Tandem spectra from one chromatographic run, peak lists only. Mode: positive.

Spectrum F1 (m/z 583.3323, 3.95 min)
89.0586 217
97.1023 96
133.0842 273
215.1269 999
216.1310 109
259.1565 105
481.2742 81
508.2824 109
574.3242 372
574.8248 339
580.2886 166
580.3715 115
581.3132 200
581.3591 305

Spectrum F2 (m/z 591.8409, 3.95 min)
89.0629 185
125.0927 223
133.0860 260
207.0504 218
215.1300 999
263.0796 183
347.2062 213
391.2326 210
574.3252 588
574.8260 527
583.3279 269
583.8278 433
589.2801 274
589.3190 302

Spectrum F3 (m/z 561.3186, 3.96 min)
89.0577 149
125.0943 207
133.0847 342
177.1142 149
215.1258 999
243.0979 149
257.1569 169
508.7905 166
552.3177 603
552.8181 390
553.7536 187
558.2807 373
559.2628 313
559.3124 522

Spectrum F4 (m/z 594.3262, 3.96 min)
89.0579 48
133.0847 97
177.1122 63
199.1313 41
215.1264 234
574.3261 102
574.8342 79
583.3353 42
585.3492 53
591.3153 275
591.8352 186
592.3340 185
592.8121 41
594.3219 999

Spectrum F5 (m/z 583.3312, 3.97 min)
121.0749 217
133.0880 425
177.1124 194
215.1266 999
216.1287 183
303.1774 144
574.3331 144
574.8270 396
575.3218 220
579.8003 167
579.8461 203
580.3183 142
580.3690 206
581.3682 283

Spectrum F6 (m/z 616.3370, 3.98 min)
215.1249 210
245.9377 143
247.9335 115
267.9434 90
289.9377 135
393.9702 180
455.9910 92
477.9844 87
540.0061 139
558.0193 112
613.3284 215
613.8269 144
614.3544 114
616.3363 999

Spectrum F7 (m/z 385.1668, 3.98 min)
227.0377 142
229.0541 202
245.0467 449
255.0687 138
257.0814 146
267.0674 999
268.0647 129
271.0667 129
285.0797 813
286.0803 222
331.1300 152
349.1435 348
367.1579 643
385.1676 330

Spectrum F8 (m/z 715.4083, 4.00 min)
227.0365 195
245.0475 590
267.0682 548
268.0706 104
285.0782 322
286.0818 80
349.1458 363
367.1566 439
368.1608 131
383.1601 125
385.1675 999
386.1715 267
387.1676 93
715.4092 490

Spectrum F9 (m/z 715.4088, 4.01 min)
227.0363 168
245.0464 436
267.0679 512
268.0702 89
285.0774 291
349.1456 272
350.1491 72
367.1574 366
368.1615 78
383.1681 127
385.1669 999
386.1695 249
713.4086 73
715.4080 592

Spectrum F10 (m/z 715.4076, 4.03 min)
227.0347 203
245.0467 404
267.0681 560
268.0716 117
285.0774 234
286.0801 62
349.1466 294
350.1481 63
367.1562 379
368.1604 59
383.1537 76
385.1674 999
386.1704 234
715.4091 517

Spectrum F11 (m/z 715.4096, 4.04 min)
227.0362 223
245.0466 525
267.0683 398
285.0776 172
349.1442 307
367.1573 420
368.1583 96
383.1513 101
383.1665 114
385.1680 999
386.1708 208
387.1700 99
713.4001 100
715.4095 646

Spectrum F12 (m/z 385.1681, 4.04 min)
119.0470 172
192.1385 785
193.1410 410
227.0363 200
245.0485 999
263.0601 123
267.0688 570
268.0695 165
285.0810 540
349.1498 333
350.1498 129
367.1575 509
383.2128 125
385.1630 380

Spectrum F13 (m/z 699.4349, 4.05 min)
211.0649 55
215.1274 55
229.0726 177
247.0840 53
333.1725 48
351.1812 125
353.2298 151
367.2066 99
369.1928 999
370.1982 188
385.1698 46
387.2071 222
697.4070 110
699.4348 562

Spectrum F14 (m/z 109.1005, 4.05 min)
81.0671 41
82.0752 38
87.0039 146
109.1002 999

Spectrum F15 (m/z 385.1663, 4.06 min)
192.1356 266
227.0348 148
245.0457 925
246.0485 200
263.0578 144
267.0702 212
275.0601 171
285.0798 323
347.1329 155
349.1482 834
350.1524 181
365.1392 148
367.1603 999
385.1699 466

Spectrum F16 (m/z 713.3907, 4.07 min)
227.0370 164
245.0457 617
267.0676 167
275.0552 85
349.1468 324
350.1471 93
367.1589 480
381.1352 104
383.1545 244
384.1549 120
385.1667 999
386.1699 144
711.3799 103
713.3940 143

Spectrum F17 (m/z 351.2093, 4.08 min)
81.0706 27
83.0868 26
93.0597 24
123.1210 26
125.0570 22
139.1095 24
207.1343 24
262.1480 30
293.1437 29
324.6852 22
340.1327 36
349.1538 44
349.1970 155
351.2141 999

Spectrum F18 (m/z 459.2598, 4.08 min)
99.0425 72
99.0847 70
163.1101 75
177.1366 100
205.1231 67
369.1964 72
370.1963 64
387.2092 80
422.1187 64
430.0551 80
453.2706 65
457.1262 64
457.2522 116
459.2570 999

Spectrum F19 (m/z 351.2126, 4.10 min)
95.0832 29
120.0646 29
182.0787 30
183.9525 27
235.8173 29
251.2021 29
254.1265 31
269.1353 29
299.2162 29
307.1800 30
333.1751 29
333.2049 33
349.1984 161
351.2145 999

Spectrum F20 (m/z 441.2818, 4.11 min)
135.0820 28
137.0931 34
151.1167 27
155.1047 34
199.1313 32
205.1272 29
231.1135 28
233.0524 33
245.0477 62
342.1225 28
370.2431 28
439.2222 102
439.2661 54
441.2838 999

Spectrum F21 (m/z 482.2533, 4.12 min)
137.0570 50
156.0123 63
211.0758 130
293.1163 84
312.1245 50
463.2889 72
464.2456 249
464.2917 61
465.1368 86
479.2949 125
480.2482 133
480.2859 90
480.3304 82
482.2553 999

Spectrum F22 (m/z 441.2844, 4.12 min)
89.0573 119
95.0518 58
110.0728 65
121.0638 144
123.1120 101
167.0779 57
187.1106 77
199.1341 70
333.1931 60
369.2024 70
439.1891 125
439.2297 368
439.2689 224
441.2853 999

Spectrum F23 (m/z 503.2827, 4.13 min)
89.0614 116
123.0805 103
153.0882 103
161.0601 164
187.1332 116
195.0978 140
199.1342 137
209.1116 135
215.1332 114
268.1528 106
501.2402 164
501.2777 206
501.3228 196
503.2771 999

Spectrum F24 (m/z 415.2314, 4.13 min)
77.0614 160
99.0415 163
125.0966 208
135.0818 153
171.1006 146
189.1097 160
201.1344 135
209.1168 163
223.1390 121
300.0443 135
319.0994 125
413.0731 125
413.1987 153
415.2354 999

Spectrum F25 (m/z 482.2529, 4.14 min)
156.0093 186
191.1070 199
239.1634 353
243.1637 242
285.0257 212
293.1185 202
367.1974 202
462.3288 245
464.2456 336
465.2780 281
479.2571 366
480.2204 212
480.2710 287
482.2536 999

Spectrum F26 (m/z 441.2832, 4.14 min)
99.0409 95
237.1065 95
251.1630 102
253.0556 132
275.1427 80
289.0705 158
351.1434 87
351.1880 93
399.1535 175
421.2722 87
438.3046 91
439.1807 91
439.2335 228
441.2852 999

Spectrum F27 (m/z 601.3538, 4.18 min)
89.0588 20
107.0488 354
108.0520 35
133.0613 47
147.0799 54
189.1287 174
190.1317 36
283.1695 999
284.1741 181
599.3463 20

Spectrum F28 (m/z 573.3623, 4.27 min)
89.0603 17
133.0877 18
166.0877 17
171.0976 22
175.0630 15
175.1174 15
187.0929 15
199.1305 17
215.1275 26
500.2898 15
553.3093 19
571.3233 39
571.7693 24
573.3600 999

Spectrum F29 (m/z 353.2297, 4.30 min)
333.1966 13
351.2150 579
353.2308 999

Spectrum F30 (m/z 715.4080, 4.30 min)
227.0360 550
245.0471 999
246.0495 192
263.0598 128
283.0621 130
349.1468 411
367.1573 493
368.1614 121
383.1543 292
385.1659 694
386.1710 117
403.1802 245
713.3927 795
715.4069 718

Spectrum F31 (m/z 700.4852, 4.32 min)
199.1329 185
245.0456 203
353.2296 150
367.1552 177
367.2090 173
369.1940 539
385.1689 351
386.1693 198
387.2054 999
388.2109 213
697.3550 154
697.4178 387
698.4250 302
700.4778 377

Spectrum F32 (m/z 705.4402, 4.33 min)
133.0863 24
145.0957 19
239.1500 24
349.1779 24
353.2242 22
377.2275 29
379.2140 20
385.1680 46
386.1755 22
547.3082 23
702.3833 33
703.3474 41
703.3995 56
705.4398 999

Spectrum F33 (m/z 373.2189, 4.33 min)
108.0798 94
123.0832 104
167.0804 97
185.0067 91
193.1211 88
229.0698 107
229.9149 113
272.1573 119
295.2402 88
355.0909 88
355.1458 91
357.1690 104
371.1861 155
373.2180 999

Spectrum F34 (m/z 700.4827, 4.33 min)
199.1306 145
321.2404 96
351.2030 131
353.2285 152
367.1550 165
369.1947 535
375.2040 130
385.1686 276
387.2042 999
388.2091 132
697.4151 310
698.3433 100
698.4135 231
700.4842 120

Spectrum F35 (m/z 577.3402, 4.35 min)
83.0482 110
133.0833 92
199.1307 86
239.1665 177
254.1140 77
349.1774 80
405.2205 82
521.3181 96
574.3289 395
574.8333 405
575.2551 91
575.3189 380
575.3619 148
577.3401 999

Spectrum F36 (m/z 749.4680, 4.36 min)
155.1050 33
255.0797 34
335.1076 33
347.1265 37
385.1552 68
417.2178 37
419.2654 40
425.2526 45
437.0994 33
439.2040 33
746.3234 40
747.3843 87
747.4265 80
749.4646 999

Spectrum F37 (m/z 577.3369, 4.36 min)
127.0713 62
193.1221 59
199.1329 56
215.1295 67
277.0977 82
295.2333 61
353.2597 57
437.2444 71
463.2496 53
574.3326 447
574.8271 231
575.2421 89
575.3262 296
577.3404 999

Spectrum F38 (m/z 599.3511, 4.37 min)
133.0647 65
147.0807 50
187.1120 68
199.0769 61
211.0735 325
212.0775 50
239.1062 52
281.1531 999
282.1540 175
299.1653 75
596.3423 186
596.8463 73
597.3459 63
599.3520 426

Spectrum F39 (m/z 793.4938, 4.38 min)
146.1032 59
339.2508 54
367.1576 72
369.1375 56
449.1746 56
463.2544 101
469.1728 55
481.2108 56
630.3210 56
789.4131 63
790.3774 73
791.3802 87
791.4567 151
793.4932 999

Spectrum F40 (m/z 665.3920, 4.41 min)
133.0830 224
199.1315 168
337.2016 145
339.2527 136
349.1799 131
351.2191 167
353.2241 180
586.3496 193
662.3816 432
662.8816 390
663.2937 130
663.3488 139
663.3885 254
665.3919 999

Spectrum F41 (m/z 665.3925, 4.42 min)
199.1333 206
215.1287 80
249.0501 90
277.2147 121
325.1732 72
339.2556 74
353.2289 287
354.2356 81
387.2019 105
658.9028 79
662.3926 227
662.8657 208
663.3721 267
665.3948 999

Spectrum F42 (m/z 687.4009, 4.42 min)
123.0426 104
133.0866 135
166.0894 118
199.1303 125
349.1978 98
361.1990 118
363.1341 129
365.1541 163
367.1559 137
381.1437 116
684.3966 411
684.9034 392
685.4001 349
687.4037 999

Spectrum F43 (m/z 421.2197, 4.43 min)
125.0952 109
195.1324 107
229.1416 123
233.1178 397
245.0495 216
267.0738 123
349.1439 123
361.2253 117
377.1336 117
383.1661 123
385.1673 445
419.1957 179
419.2609 381
421.2206 999

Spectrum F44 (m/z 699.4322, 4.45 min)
215.1297 231
245.0455 237
333.1698 161
349.1454 250
351.1837 163
365.1390 161
367.1582 332
369.1968 514
370.2044 194
385.1652 999
387.2059 929
680.3842 163
697.4020 289
699.4298 611

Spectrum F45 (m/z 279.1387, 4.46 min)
107.0466 123
117.0672 73
121.1017 51
131.0483 287
132.0571 252
133.0618 132
145.0582 32
150.0902 31
199.0840 37
225.0886 65
237.0944 90
238.0913 45
277.2192 71
279.1385 999

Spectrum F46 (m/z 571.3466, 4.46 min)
187.1360 38
207.0619 38
215.1313 52
228.1293 38
293.2082 44
315.1390 43
347.0999 38
534.3142 41
555.3011 50
568.3045 82
569.2363 68
569.3088 101
569.7778 37
571.3476 999

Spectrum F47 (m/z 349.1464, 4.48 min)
138.9822 99
143.0833 144
155.1001 195
158.0598 109
194.1268 102
199.1364 99
208.1338 106
261.1250 102
285.7559 99
300.0651 138
331.1477 122
333.1826 150
347.1812 310
349.1475 999

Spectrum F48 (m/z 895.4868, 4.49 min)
178.0662 30
181.0482 33
235.0915 32
267.1388 33
320.1013 32
410.1404 33
453.1650 40
468.1478 30
501.2444 47
891.5290 32
892.4716 32
893.4620 51
893.5502 61
895.4926 999

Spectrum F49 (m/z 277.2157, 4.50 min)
79.0525 86
81.0680 63
95.0832 87
109.0997 63
110.1010 77
117.0679 70
133.1001 102
135.1163 64
149.1298 109
151.1089 90
155.1069 72
177.1277 124
259.2099 78
277.2168 999

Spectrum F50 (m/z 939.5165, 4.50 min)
89.0600 24
177.1028 28
215.1269 80
291.1333 23
349.1511 23
580.2468 25
620.2223 24
769.4183 25
935.5539 58
936.4245 27
936.5473 30
936.6226 30
937.5272 99
939.5141 999

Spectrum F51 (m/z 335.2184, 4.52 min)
134.0684 36
134.9737 28
153.0918 28
159.1214 40
190.1607 31
219.0820 29
247.2109 31
267.0926 51
301.0755 39
302.0786 39
317.2130 37
319.2235 32
333.2040 272
335.2206 999

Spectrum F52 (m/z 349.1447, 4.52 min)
121.0998 238
150.1122 124
178.9772 155
192.9919 114
229.0467 114
234.0184 110
255.0727 114
271.0813 141
281.1019 121
284.1190 127
332.2226 134
347.1753 224
347.2191 124
349.1465 999

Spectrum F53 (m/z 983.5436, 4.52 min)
89.0583 24
215.1273 45
349.1508 26
651.6842 29
669.3129 33
696.2980 25
700.3192 26
795.4437 26
979.5175 40
979.5702 48
980.5189 43
980.5875 39
981.5715 47
983.5400 999

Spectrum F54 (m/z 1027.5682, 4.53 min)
215.1272 46
216.1335 50
267.0608 18
395.1520 21
701.2629 19
733.2132 18
783.1488 21
1023.6077 29
1024.4724 22
1024.5447 28
1024.6328 26
1025.5221 20
1025.5969 50
1027.5673 999

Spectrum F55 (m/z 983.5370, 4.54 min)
215.1251 162
277.2388 38
403.2194 31
506.6886 32
586.1100 32
645.2250 35
979.5084 65
979.5574 42
980.4757 38
980.5346 44
981.5085 89
981.5831 63
981.8704 35
983.5438 999

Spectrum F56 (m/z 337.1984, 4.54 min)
155.0883 42
190.1024 118
209.1173 42
252.1132 47
279.1033 46
280.1058 59
286.7954 39
294.2427 59
295.1337 237
296.1344 101
317.2088 45
319.2305 52
335.2196 833
337.1980 999

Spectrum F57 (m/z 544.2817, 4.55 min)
117.0912 140
125.0934 219
155.1052 106
167.0670 120
191.1079 129
215.1304 999
259.1543 108
389.2316 113
459.2323 113
523.1523 117
527.3149 110
541.2960 166
542.3111 290
544.2831 352

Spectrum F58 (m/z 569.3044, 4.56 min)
89.0610 72
189.1131 116
197.1183 68
199.1336 79
215.1270 600
259.1516 91
303.1838 81
549.3091 95
566.2956 385
566.3768 107
566.7953 253
567.3121 268
567.3582 85
569.3022 999

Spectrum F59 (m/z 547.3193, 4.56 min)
89.0591 239
133.0870 239
189.1108 205
199.1315 256
209.1209 162
215.1263 999
216.1316 159
259.1501 162
304.1872 216
367.2573 179
544.2932 333
544.7852 384
545.2988 484
545.3410 484

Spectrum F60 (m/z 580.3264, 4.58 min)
199.1332 275
215.1276 999
216.1271 179
263.1609 165
277.1931 135
295.1533 140
309.2050 165
376.1591 160
463.2595 172
547.3473 142
571.8264 140
577.3373 678
577.7913 157
578.3303 270
